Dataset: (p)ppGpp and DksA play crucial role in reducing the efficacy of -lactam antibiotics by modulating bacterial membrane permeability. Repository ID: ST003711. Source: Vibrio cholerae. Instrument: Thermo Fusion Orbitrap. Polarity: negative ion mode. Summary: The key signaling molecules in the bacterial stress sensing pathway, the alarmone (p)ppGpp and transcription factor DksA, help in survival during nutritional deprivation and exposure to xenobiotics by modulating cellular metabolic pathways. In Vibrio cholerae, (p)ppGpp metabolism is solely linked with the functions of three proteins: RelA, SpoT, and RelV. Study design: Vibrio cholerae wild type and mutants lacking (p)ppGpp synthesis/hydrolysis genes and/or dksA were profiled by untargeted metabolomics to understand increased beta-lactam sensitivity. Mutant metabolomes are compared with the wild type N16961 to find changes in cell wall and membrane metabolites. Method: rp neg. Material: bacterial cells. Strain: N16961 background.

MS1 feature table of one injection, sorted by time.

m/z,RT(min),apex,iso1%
157.0117,9.33,2.9e4,-
393.0163,9.33,2.6e4,-
399.0261,9.33,2.2e4,-
486.9835,9.33,2.1e4,-
479.0336,9.33,2.0e4,-
369.0153,9.33,1.9e4,-
484.9883,9.33,1.4e4,-
383.0307,9.33,1.2e4,-
377.0040,9.36,3.3e4,-
399.0059,9.36,3.2e4,-
400.9854,9.36,3.2e4,-
429.0166,9.36,3.1e4,-
290.9874,9.36,2.8e4,-
366.9994,9.36,2.8e4,-
363.0056,9.36,2.6e4,-
483.0448,9.36,2.6e4,-
453.0176,9.36,2.3e4,-
461.0230,9.36,2.1e4,-
381.0152,9.36,2.1e4,-
425.0225,9.36,2.0e4,-
349.0089,9.36,2.0e4,-
511.0396,9.36,1.8e4,-
467.0334,9.36,1.8e4,-
448.9870,9.36,1.8e4,-
312.9921,9.36,1.7e4,-
543.0458,9.36,1.7e4,-
411.0259,9.36,1.7e4,-
493.0293,9.36,1.6e4,-
391.0200,9.36,1.6e4,-
449.0429,9.36,1.2e4,-
481.0291,9.39,3.0e4,-
392.9806,9.39,3.0e4,-
394.9944,9.39,2.9e4,-
529.0301,9.39,2.8e4,-
384.9903,9.39,2.5e4,-
362.9877,9.39,2.4e4,-
424.9862,9.39,2.4e4,-
406.9763,9.39,2.1e4,-
515.0510,9.39,2.0e4,-
509.0234,9.39,1.9e4,-
457.0289,9.39,1.8e4,-
403.0212,9.39,1.8e4,-
345.0149,9.39,1.8e4,-
492.9931,9.39,1.4e4,-
336.9730,9.45,1.7e4,-
566.9909,9.45,1.1e4,-
364.9848,9.48,2.5e4,-
401.0214,9.50,2.2e4,-
330.9995,9.50,2.1e4,-
389.0051,9.50,1.8e4,-
131.9442,9.50,1.7e4,-
342.9796,9.50,1.4e4,-
380.9962,9.53,3.1e4,-
439.0011,9.53,2.9e4,-
407.0143,9.53,2.0e4,-
160.8420,9.53,1.5e4,-
547.0208,9.56,3.4e4,-
545.0048,9.56,3.2e4,-
427.0009,9.56,3.1e4,-
387.0060,9.56,2.5e4,-
395.0136,9.56,2.0e4,-
550.9957,9.59,3.4e4,-
629.0241,9.59,3.3e4,-
368.9792,9.59,3.1e4,-
471.0079,9.59,3.1e4,-
475.0194,9.59,2.9e4,-
485.0239,9.59,2.9e4,-
479.0135,9.59,2.7e4,-
513.0173,9.59,2.7e4,-
559.0206,9.59,2.5e4,-
562.9957,9.59,2.5e4,-
507.0260,9.59,2.4e4,-
481.0117,9.59,2.3e4,-
561.0363,9.59,2.3e4,-
557.0233,9.59,2.2e4,-
438.9826,9.59,2.2e4,-
443.0134,9.59,2.2e4,-
613.0121,9.59,2.0e4,-
547.0573,9.59,2.0e4,-
433.0280,9.59,1.9e4,-
641.0235,9.59,1.8e4,-
541.0301,9.59,1.8e4,-
525.0355,9.59,1.6e4,-
675.0458,9.59,1.6e4,-
413.0216,9.59,1.6e4,-
421.0279,9.59,1.6e4,-
695.0158,9.59,1.5e4,-
549.0359,9.59,1.5e4,-
531.0259,9.62,3.4e4,-
563.0322,9.62,3.4e4,-
647.0146,9.62,3.4e4,-
521.0049,9.62,3.2e4,-
518.9897,9.62,3.0e4,-
543.0262,9.62,3.0e4,-
647.0507,9.62,2.8e4,-
503.0144,9.62,2.8e4,-
444.9916,9.62,2.7e4,-
456.9915,9.62,2.7e4,-
478.9942,9.62,2.6e4,-
348.9901,9.62,2.5e4,-
595.0021,9.62,2.5e4,-
477.0171,9.62,2.4e4,-
476.9795,9.62,2.4e4,-
677.0420,9.62,2.4e4,-
611.0334,9.62,2.4e4,-
499.0024,9.62,2.4e4,-
459.0072,9.62,2.3e4,-
568.9865,9.62,2.2e4,-
449.1501,9.62,2.1e4,-
517.0299,9.62,1.9e4,-
577.0476,9.62,1.9e4,-
649.0301,9.62,1.8e4,-
659.0145,9.62,1.7e4,-
320.9779,9.62,1.7e4,-
623.0140,9.62,1.6e4,-
489.0352,9.62,1.6e4,-
505.0287,9.62,1.4e4,-
174.0019,9.62,1.3e4,-
632.9989,9.65,3.4e4,-
701.0232,9.65,3.2e4,-
600.9927,9.65,3.1e4,-
553.0111,9.65,3.1e4,-
645.0357,9.65,3.0e4,-
511.0199,9.65,3.0e4,-
450.9824,9.65,2.9e4,-
661.0302,9.65,2.8e4,-
577.0114,9.65,2.8e4,-
495.0077,9.65,2.5e4,-
693.0365,9.65,2.4e4,-
513.0353,9.65,2.4e4,-
439.0188,9.65,2.4e4,-
824.4677,9.65,2.4e4,-
527.0141,9.65,2.3e4,-
412.9853,9.65,2.3e4,-
588.9924,9.65,2.1e4,-
488.9795,9.65,2.1e4,-
623.0327,9.65,2.0e4,-
463.0215,9.65,1.9e4,-
593.0426,9.65,1.9e4,-
627.0278,9.65,1.8e4,-
483.0250,9.65,1.8e4,-
650.9905,9.65,1.7e4,-
677.0250,9.65,1.7e4,-
657.0546,9.65,1.7e4,-
645.0183,9.65,1.7e4,-
474.9823,9.65,1.6e4,-
621.0357,9.65,1.6e4,-
667.0208,9.65,1.5e4,-
663.0094,9.65,1.5e4,-
631.0027,9.65,1.4e4,-
559.0570,9.65,1.4e4,-
449.0034,9.68,3.1e4,-
414.9818,9.68,2.9e4,-
431.0121,9.68,2.6e4,-
446.9879,9.68,2.6e4,-
476.9979,9.68,2.5e4,-
571.0019,9.68,2.5e4,-
463.0018,9.68,2.5e4,-
451.0189,9.68,2.4e4,-
679.0569,9.68,2.4e4,-
635.0144,9.68,2.3e4,-
591.0265,9.68,2.2e4,-
589.0296,9.68,2.2e4,-
675.0266,9.68,2.1e4,-
491.0135,9.68,2.1e4,-
523.0193,9.68,2.1e4,-
629.0601,9.68,2.0e4,-
576.9922,9.68,1.8e4,-
773.4707,9.68,1.7e4,-
673.0304,9.68,1.7e4,-
536.9805,9.68,1.6e4,-
691.0212,9.68,1.6e4,-
581.0426,9.68,1.6e4,-
418.9762,9.68,1.5e4,-
497.0043,9.71,3.3e4,-
679.0210,9.71,3.1e4,-
595.0385,9.71,2.9e4,-
509.0041,9.71,2.9e4,-
404.9970,9.71,2.8e4,-
413.0029,9.71,2.8e4,-
665.0053,9.71,2.7e4,-
715.0390,9.71,2.7e4,-
489.0157,9.71,2.6e4,-
425.0044,9.71,2.5e4,-
627.0451,9.71,2.5e4,-
627.0081,9.71,2.4e4,-
535.0205,9.71,2.4e4,-
733.0294,9.71,2.4e4,-
532.9860,9.71,2.4e4,-
545.0416,9.71,2.3e4,-
593.0234,9.71,2.3e4,-
681.0169,9.71,2.3e4,-
711.0273,9.71,2.2e4,-
567.0268,9.71,2.1e4,-
659.0512,9.71,2.0e4,-
539.0325,9.71,1.9e4,-
625.0114,9.71,1.8e4,-
644.9992,9.71,1.8e4,-
471.0249,9.71,1.7e4,-
580.9868,9.71,1.7e4,-
661.0664,9.71,1.7e4,-
607.0387,9.71,1.7e4,-
498.9839,9.71,1.5e4,-
526.9768,9.71,1.4e4,-
709.0480,9.71,1.4e4,-
561.0169,9.74,3.3e4,-
457.0093,9.74,3.2e4,-
514.9949,9.74,3.2e4,-
488.9984,9.74,3.2e4,-
687.0076,9.74,3.1e4,-
663.0264,9.74,3.1e4,-
603.0084,9.74,2.8e4,-
538.9954,9.74,2.8e4,-
525.0164,9.74,2.8e4,-
512.9984,9.74,2.7e4,-
523.3044,9.74,2.7e4,-
697.0481,9.74,2.7e4,-
506.9890,9.74,2.7e4,-
695.0325,9.74,2.6e4,-
597.0543,9.74,2.5e4,-
643.0202,9.74,2.4e4,-
557.0046,9.74,2.4e4,-
539.0140,9.74,2.4e4,-
697.0114,9.74,2.4e4,-
560.9981,9.74,2.2e4,-
573.0172,9.74,2.1e4,-
855.4625,9.74,2.0e4,-
607.0206,9.74,2.0e4,-
591.0085,9.74,2.0e4,-
661.0108,9.74,2.0e4,-
643.0394,9.74,1.9e4,-
653.0052,9.74,1.9e4,-
599.0333,9.74,1.9e4,-
515.0312,9.74,1.9e4,-
530.9893,9.74,1.9e4,-
571.0387,9.74,1.8e4,-
460.9863,9.74,1.6e4,-
641.0048,9.74,1.5e4,-
609.0542,9.74,1.4e4,-
552.9919,9.77,3.4e4,-
649.0107,9.77,3.1e4,-
466.9937,9.77,3.1e4,-
434.9872,9.77,3.0e4,-
575.0143,9.77,2.5e4,-
611.0138,9.77,2.5e4,-
541.0105,9.77,2.4e4,-
461.0038,9.77,2.4e4,-
617.0239,9.77,2.4e4,-
501.0169,9.77,2.3e4,-
602.9888,9.77,2.2e4,-
609.0175,9.77,2.2e4,-
625.0295,9.77,2.1e4,-
442.9951,9.77,2.1e4,-
521.0231,9.77,2.0e4,-
398.9870,9.77,1.9e4,-
495.0270,9.77,1.8e4,-
579.0635,9.77,1.8e4,-
729.0177,9.77,1.8e4,-
462.9823,9.77,1.8e4,-
672.9922,9.77,1.7e4,-
608.9988,9.77,1.6e4,-
689.0238,9.77,1.3e4,-
507.0066,9.80,3.3e4,-
475.0003,9.80,3.2e4,-
543.0073,9.80,2.9e4,-
430.9937,9.80,2.9e4,-
353.2158,9.80,2.7e4,-
585.0176,9.80,2.4e4,-
719.0137,9.80,2.0e4,-
620.9987,9.80,1.9e4,-
575.0325,9.80,1.9e4,-
612.9930,9.80,1.9e4,-
565.0283,9.80,1.8e4,-
593.0055,9.80,1.8e4,-
603.0255,9.80,1.7e4,-
547.0375,9.80,1.2e4,-
564.9918,9.83,3.2e4,-
519.0070,9.83,2.7e4,-
422.9876,9.83,2.3e4,-
500.9795,9.83,2.2e4,-
402.9808,9.83,1.6e4,-
555.0259,9.83,1.5e4,-
653.0422,9.83,1.5e4,-
615.0262,9.83,1.3e4,-
531.0081,9.86,3.2e4,-
410.9876,9.86,3.1e4,-
596.9982,9.86,3.0e4,-
533.0222,9.86,2.7e4,-
526.9951,9.86,2.6e4,-
558.9826,9.86,2.6e4,-
520.9856,9.86,2.6e4,-
536.9982,9.86,2.4e4,-
559.0015,9.86,2.2e4,-
484.9845,9.86,2.2e4,-
553.0287,9.86,1.9e4,-
918.4708,9.86,1.9e4,-
556.9865,9.86,1.5e4,-
646.9955,9.86,1.4e4,-
527.0317,9.86,1.4e4,-
693.0172,9.86,1.4e4,-
569.0036,9.89,3.1e4,-
378.9810,9.89,2.9e4,-
548.9987,9.89,2.8e4,-
571.0192,9.89,2.6e4,-
358.9749,9.89,2.4e4,-
634.9950,9.89,2.2e4,-
494.9887,9.89,2.2e4,-
583.0191,9.89,2.2e4,-
667.0018,9.89,2.1e4,-
448.9848,9.89,1.8e4,-
751.0202,9.89,1.6e4,-
570.9832,9.89,1.5e4,-
468.9730,9.89,1.3e4,-
653.0233,9.89,1.3e4,-
655.0202,9.89,1.2e4,-
550.9769,9.89,1.1e4,-
551.0130,9.92,3.0e4,-
772.4671,9.92,2.6e4,-
563.0147,9.92,2.4e4,-
545.0240,9.92,2.0e4,-
516.9930,9.92,2.0e4,-
639.0266,9.92,1.8e4,-
544.9859,9.92,1.7e4,-
542.9890,9.92,1.7e4,-
582.9832,9.92,1.7e4,-
614.9894,9.92,1.6e4,-
663.0083,9.92,1.5e4,-
524.9803,9.92,1.4e4,-
605.0238,9.92,1.4e4,-
578.9886,9.92,1.4e4,-
585.0341,9.92,1.3e4,-
472.9843,9.95,3.0e4,-
528.9918,9.95,2.6e4,-
492.9914,9.95,2.3e4,-
629.0046,9.95,2.1e4,-
699.0075,9.95,1.5e4,-
761.4585,9.95,1.4e4,-
440.9780,9.95,1.4e4,-
504.9912,9.98,2.7e4,-
601.0102,9.98,2.0e4,-
607.0011,9.98,1.8e4,-
713.0233,9.98,1.8e4,-
574.9957,9.98,1.6e4,-
452.9780,9.98,1.5e4,-
546.9822,9.98,1.4e4,-
512.9792,9.98,1.4e4,-
679.0012,9.98,1.3e4,-
586.9943,10.01,2.0e4,-
731.0136,10.01,1.4e4,-
672.4702,10.01,1.4e4,-
633.0169,10.01,1.3e4,-
747.0455,10.01,1.1e4,-
247.0008,10.01,1.1e4,-
534.9822,10.01,1.1e4,-
589.0102,10.04,2.4e4,-
581.0055,10.04,2.2e4,-
799.4864,10.04,1.9e4,-
621.0161,10.04,1.7e4,-
657.0177,10.04,1.6e4,-
522.9820,10.04,1.6e4,-
671.0330,10.04,1.5e4,-
665.0225,10.04,1.1e4,-
524.9980,10.07,2.8e4,-
566.9885,10.07,1.7e4,-
703.5122,10.07,1.5e4,-
428.9779,10.07,1.5e4,-
778.5075,10.07,1.4e4,-
554.9885,10.07,1.4e4,-
745.0296,10.07,1.2e4,-
683.0135,10.07,1.2e4,-
385.0105,10.07,1.0e4,-
747.0081,10.07,8.9e3,-
332.9980,10.10,1.4e4,-
639.0068,10.10,1.3e4,-
307.1376,10.10,1.0e4,-
619.0011,10.13,1.5e4,-
777.5041,10.16,3.3e4,-
269.2124,10.16,1.5e4,-
598.9960,10.16,1.5e4,-
502.9749,10.16,8.4e3,-
676.4929,10.19,2.8e4,54
651.0072,10.19,1.2e4,-
769.0109,10.19,1.1e4,-
648.9921,10.19,9.9e3,-
721.0296,10.19,9.4e3,-
844.4666,10.19,9.1e3,-
342.9998,10.19,8.2e3,-
749.0043,10.19,8.2e3,-
691.0014,10.19,7.7e3,-
671.4660,10.22,3.3e4,-
408.9718,10.22,2.1e4,-
218.9886,10.22,1.1e4,-
173.9261,10.22,7.5e3,-
453.2261,10.25,3.1e4,-
497.2525,10.28,1.6e4,-
980.6643,10.31,3.4e4,57
401.1228,10.31,3.2e4,-
265.1983,10.31,2.2e4,-
351.2907,10.34,3.0e4,-
70.1168,10.34,1.0e4,-
